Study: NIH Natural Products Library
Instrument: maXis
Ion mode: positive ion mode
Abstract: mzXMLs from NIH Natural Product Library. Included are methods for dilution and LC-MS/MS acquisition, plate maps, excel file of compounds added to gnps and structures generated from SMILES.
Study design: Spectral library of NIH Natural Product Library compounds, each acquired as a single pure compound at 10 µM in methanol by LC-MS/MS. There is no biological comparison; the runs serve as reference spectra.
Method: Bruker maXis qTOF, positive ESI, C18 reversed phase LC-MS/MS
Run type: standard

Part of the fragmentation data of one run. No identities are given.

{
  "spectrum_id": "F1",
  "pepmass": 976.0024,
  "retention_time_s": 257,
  "mz_array": [289.1260, 407.3562, 435.2001, 447.9137, 457.1712, 458.1784, 459.1709, 474.1543, 498.1878, 537.1228, 538.1163, 542.1445, 565.0714, 825.0922],
  "intensity_array": [12, 8, 9, 8, 100, 31, 11, 7, 8, 8, 8, 11, 8, 8]
}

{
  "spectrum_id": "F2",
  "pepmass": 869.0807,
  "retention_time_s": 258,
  "mz_array": [117.8882, 121.9133, 173.0824, 189.0994, 190.1038, 201.1344, 295.8481, 388.3180, 435.1898, 436.1925, 437.1953, 457.1709, 634.2593, 789.8199],
  "intensity_array": [5, 6, 4, 14, 4, 4, 5, 4, 100, 38, 8, 20, 6, 4]
}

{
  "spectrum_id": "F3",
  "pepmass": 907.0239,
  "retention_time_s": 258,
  "mz_array": [326.2654, 354.8676, 354.9125, 444.9233, 457.1725, 458.1778, 459.1621, 470.4210, 473.0493, 473.1454, 474.1472, 475.1537, 478.1405, 673.0804],
  "intensity_array": [14, 14, 16, 16, 37, 19, 15, 14, 15, 100, 37, 51, 16, 18]
}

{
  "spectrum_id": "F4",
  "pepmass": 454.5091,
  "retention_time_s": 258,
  "mz_array": [129.0401, 211.0832, 213.0965, 226.0847, 231.1008, 237.0672, 254.0993, 257.8823, 286.0946, 322.8591, 332.1190, 340.1171, 392.2456, 435.1845],
  "intensity_array": [18, 100, 33, 16, 14, 16, 21, 19, 27, 17, 19, 18, 18, 14]
}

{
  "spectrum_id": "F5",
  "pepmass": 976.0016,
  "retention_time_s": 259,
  "mz_array": [280.1737, 288.2058, 329.9638, 444.2477, 457.1717, 458.1718, 459.1791, 471.7083, 525.5898, 547.6033, 557.8082, 564.1248, 645.3143, 666.2716],
  "intensity_array": [34, 35, 28, 31, 100, 30, 30, 39, 37, 46, 35, 31, 31, 31]
}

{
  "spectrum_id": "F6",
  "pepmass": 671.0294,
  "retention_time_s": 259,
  "mz_array": [129.1034, 212.0875, 226.1475, 254.1056, 293.1634, 340.1611, 412.9422, 428.7589, 445.9861, 457.1711, 457.2237, 458.1727, 555.1461, 667.3868],
  "intensity_array": [45, 43, 34, 35, 37, 39, 30, 33, 32, 100, 48, 80, 30, 37]
}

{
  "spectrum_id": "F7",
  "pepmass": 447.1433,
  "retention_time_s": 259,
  "mz_array": [111.1185, 132.0690, 146.1201, 165.0583, 271.1526, 283.0726, 290.9251, 305.0760, 321.3371, 333.9164, 362.0985, 393.3422, 396.2289, 444.0710],
  "intensity_array": [55, 42, 48, 32, 36, 34, 37, 57, 24, 46, 100, 33, 51, 36]
}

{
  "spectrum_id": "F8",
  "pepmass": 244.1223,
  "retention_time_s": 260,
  "mz_array": [116.9349, 146.0926, 148.0100, 151.1426, 158.8958, 159.0965, 160.1174, 170.0899, 172.1127, 173.1116, 193.1259, 198.1365, 215.1562, 231.0492],
  "intensity_array": [57, 55, 39, 43, 44, 53, 42, 50, 100, 53, 42, 33, 36, 56]
}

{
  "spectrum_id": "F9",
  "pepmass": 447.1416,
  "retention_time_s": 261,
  "mz_array": [107.0548, 160.1142, 203.1064, 217.1108, 242.0871, 275.1459, 283.0827, 304.0861, 327.7840, 340.8880, 364.0972, 367.3629, 389.2596, 414.3060],
  "intensity_array": [96, 81, 100, 81, 58, 75, 71, 90, 62, 81, 60, 96, 98, 67]
}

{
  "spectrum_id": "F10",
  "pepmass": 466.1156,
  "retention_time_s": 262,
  "mz_array": [119.0819, 160.1130, 161.1189, 176.0333, 189.1089, 206.9624, 223.1049, 260.1533, 295.0031, 295.1193, 365.1045, 384.9485, 403.0808, 464.2597],
  "intensity_array": [50, 100, 53, 42, 48, 52, 33, 47, 39, 42, 32, 51, 48, 40]
}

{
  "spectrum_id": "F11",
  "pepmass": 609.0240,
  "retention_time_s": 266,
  "mz_array": [105.0352, 293.1156, 311.0917, 359.1846, 367.1531, 368.1557, 427.1714, 428.1785, 483.9023, 489.1774, 521.1981, 549.2100, 550.2090, 551.1982],
  "intensity_array": [36, 25, 25, 27, 25, 52, 100, 51, 26, 40, 56, 92, 50, 28]
}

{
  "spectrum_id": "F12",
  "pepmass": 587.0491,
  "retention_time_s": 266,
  "mz_array": [105.0354, 113.0994, 133.0634, 169.1049, 171.0764, 179.1077, 187.0753, 194.1106, 195.1170, 203.1462, 207.1031, 211.1080, 221.1310, 281.1461],
  "intensity_array": [100, 60, 68, 73, 69, 74, 68, 66, 54, 64, 59, 74, 59, 62]
}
